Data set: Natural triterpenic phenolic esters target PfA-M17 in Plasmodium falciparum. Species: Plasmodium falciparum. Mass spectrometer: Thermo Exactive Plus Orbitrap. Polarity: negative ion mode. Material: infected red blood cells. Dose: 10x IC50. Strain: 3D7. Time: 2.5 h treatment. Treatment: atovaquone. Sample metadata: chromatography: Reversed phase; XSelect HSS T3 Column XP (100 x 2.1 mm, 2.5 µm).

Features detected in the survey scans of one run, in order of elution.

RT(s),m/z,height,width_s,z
1217,401.264,8.6e5,5,-
1217,323.270,6.2e5,18,-
1217,334.285,5.1e5,9,-
1218,353.316,1.1e6,7,1
1219,619.434,3.0e6,3,1
1219,326.305,2.8e6,35,-
1219,435.285,2.4e6,7,1
1219,340.212,2.1e6,19,-
1219,263.165,1.5e6,11,-
1219,434.290,8.5e5,5,-
1219,410.301,8.4e5,6,1
1219,568.541,1.0e6,7,1
1219,399.257,8.0e5,10,-
1219,443.384,6.8e5,6,-
1219,449.338,5.5e5,7,-
1220,433.246,1.1e6,6,1
1220,329.244,1.2e6,7,-
1221,466.364,1.3e6,4,1
1222,297.254,4.7e6,4,1
1222,262.181,3.2e6,5,1
1222,385.306,1.6e6,8,1
1222,331.259,7.5e5,5,-
1222,407.279,6.4e5,4,-
1222,333.231,3.8e6,5,-
1222,461.301,1.7e6,8,1
1222,335.228,1.3e6,5,1
1222,288.217,1.0e6,11,-
1222,297.152,8.4e5,7,-
1222,368.199,7.2e5,4,-
1223,375.241,1.6e6,5,1
1223,465.296,1.6e6,6,1
1223,568.468,1.2e6,4,1
1223,624.494,1.1e6,4,1
1223,553.421,1.0e6,4,1
1223,479.311,8.7e5,26,1
1223,610.478,1.2e6,4,1
1223,640.489,1.0e6,4,1
1223,279.243,8.5e5,4,-
1224,437.337,2.4e6,6,1
1224,376.231,2.2e6,4,1
1224,308.222,1.3e6,7,1
1224,375.235,1.1e6,4,-
1224,347.233,9.8e5,6,1
1224,331.228,5.7e5,4,-
1224,570.447,7.9e5,4,1
1224,447.335,6.1e5,7,-
1224,364.260,6.1e5,5,-
1225,265.180,5.2e5,9,-
1225,336.254,9.6e5,38,1
1226,400.270,6.1e5,12,-
1226,415.353,5.5e5,7,-
1227,375.264,2.3e6,6,1
1227,343.296,3.1e6,6,1
1227,481.400,3.0e6,7,1
1228,368.243,2.8e6,6,1
1228,267.207,2.2e6,7,1
1229,397.306,3.8e6,6,1
1229,407.291,2.6e6,6,1
1229,250.180,1.3e6,11,-
1229,373.262,1.3e6,5,1
1229,393.348,1.2e6,5,1
1229,346.202,9.3e5,6,1
1229,340.248,5.1e6,11,1
1229,425.337,4.2e6,5,1
1229,302.233,4.0e6,5,1
1229,414.333,3.0e6,5,1
1229,390.289,1.9e6,4,-
1229,320.222,1.9e6,6,1
1229,298.238,1.4e6,6,1
1229,354.312,1.4e6,5,1
1229,467.311,1.2e6,7,1
1229,422.290,1.2e6,9,1
1229,401.257,1.1e6,5,1
1229,371.327,1.1e6,5,1
1229,447.306,7.6e5,7,-
1229,537.390,7.2e5,13,1
1229,427.236,7.0e5,5,-
1229,428.264,6.1e5,9,-
1229,392.286,5.3e5,4,-
1230,365.280,3.0e6,6,1
1230,414.297,2.3e6,6,1
1230,321.218,6.7e5,5,-
1230,410.290,6.4e5,5,-
1230,320.199,5.5e5,5,-
1231,523.374,4.5e6,5,1
1231,349.249,2.7e6,6,1
1231,403.272,5.6e5,13,-
1232,535.374,6.3e5,6,-
1233,419.291,1.5e6,24,-
1233,269.212,8.6e5,6,1
1233,389.280,7.4e5,7,-
1233,254.248,8.3e5,5,-
1233,414.313,5.2e5,6,-
1233,463.300,5.2e5,6,-
1234,346.259,3.9e6,5,1
1234,416.264,1.2e6,8,1
1234,307.238,1.0e6,6,1
1234,378.337,7.2e5,6,1
1235,455.421,1.8e6,11,1
1235,477.332,8.5e5,7,1
1235,454.328,8.0e5,7,1
1235,676.161,6.1e5,11,-
1235,431.311,5.8e5,7,-
1236,309.173,1.3e6,5,-
1236,366.264,7.3e5,17,-
1236,491.348,5.9e5,8,1
1236,461.322,5.4e5,5,-
1236,401.301,2.3e6,7,1
1236,453.332,2.3e6,19,1
1236,355.296,1.9e6,12,1
1236,511.374,6.3e5,15,1
1236,316.248,5.2e5,5,-
1237,331.238,5.7e5,6,-
1237,385.342,3.5e6,5,1
1237,370.259,2.5e6,6,1
1237,476.384,1.1e6,6,1
1237,403.236,9.3e5,7,1
1237,447.359,8.5e5,6,1
1237,321.217,5.4e5,8,-
1237,440.312,5.1e5,6,-
1238,427.280,5.1e6,6,1
1238,389.257,2.4e6,6,1
1238,383.291,2.3e6,15,1
1238,449.301,1.7e6,5,1
1238,252.160,1.3e6,5,-
1238,483.343,5.3e6,8,1
1238,353.280,4.3e6,6,1
1238,302.233,1.9e6,4,1
1239,348.253,2.7e6,6,1
1239,452.385,1.4e6,6,1
1239,321.254,7.5e5,5,1
1239,443.311,7.3e5,47,-
1239,406.236,6.5e5,5,-
1240,415.316,3.3e6,15,1
1240,413.337,9.6e5,6,1
1240,388.225,9.1e5,6,1
1240,440.300,6.5e5,6,-
1240,284.222,5.3e6,5,1
1240,455.384,3.9e6,6,1
1240,361.262,3.2e6,6,1
1240,325.285,3.2e6,4,1
1240,445.306,9.6e5,6,1
1241,386.291,4.1e6,6,1
1241,523.374,4.8e6,6,1
1242,311.168,1.3e6,8,1
1242,271.227,6.8e5,7,-
1243,262.180,2.0e6,5,1
1243,387.286,1.4e6,19,1
1243,256.191,1.2e6,5,1
1243,379.296,8.2e5,13,1
1243,357.239,1.9e6,5,1
1243,379.259,1.1e6,6,1
1243,471.379,1.0e6,7,1
1244,353.199,6.8e5,5,-
1245,354.264,2.2e6,8,1
1245,439.280,9.1e5,6,1
1245,459.298,1.0e6,14,1
1245,466.364,1.0e6,5,1
1245,447.334,5.6e5,7,-
1246,451.353,7.1e5,9,1
1246,399.322,4.6e6,15,1
1246,439.317,3.3e6,10,1
1246,322.238,1.4e6,9,1
1246,353.316,9.8e5,7,1
1247,269.223,5.1e6,7,1
1247,449.301,2.7e6,5,1
1247,352.248,2.5e6,6,1
1247,493.363,7.1e5,29,1
1247,363.264,6.7e5,17,-
1247,485.278,5.6e5,5,-
1247,447.306,1.5e6,10,-
1247,596.572,7.0e5,5,1
1247,293.186,6.4e5,5,-
1247,321.231,6.1e5,5,-
1248,264.196,1.7e6,5,1
1248,380.280,8.5e5,8,1
1248,373.306,8.4e5,6,-
1249,481.400,2.1e6,6,1
1249,403.296,1.2e6,9,1
1249,413.374,8.5e5,10,1
1249,774.535,7.9e5,65,1
1249,397.226,5.3e5,4,-
1249,390.264,2.3e6,5,1
1249,455.348,1.3e6,10,1
1250,373.262,1.0e6,8,1
1250,359.254,4.3e6,6,1
1250,337.285,2.8e6,14,1
1250,414.285,7.7e5,17,1
1250,457.283,7.4e5,5,1
1250,392.244,5.1e5,13,-
1251,481.327,2.5e6,6,1
1251,445.306,1.4e6,6,1
1252,404.268,1.8e6,5,1
1252,469.327,1.7e6,14,1
1252,456.343,7.8e5,6,1
1252,526.457,7.6e5,18,-
1252,458.314,5.7e5,10,-
1252,417.321,5.6e5,14,-
1252,359.291,5.4e5,10,-
1252,412.270,3.9e6,6,1
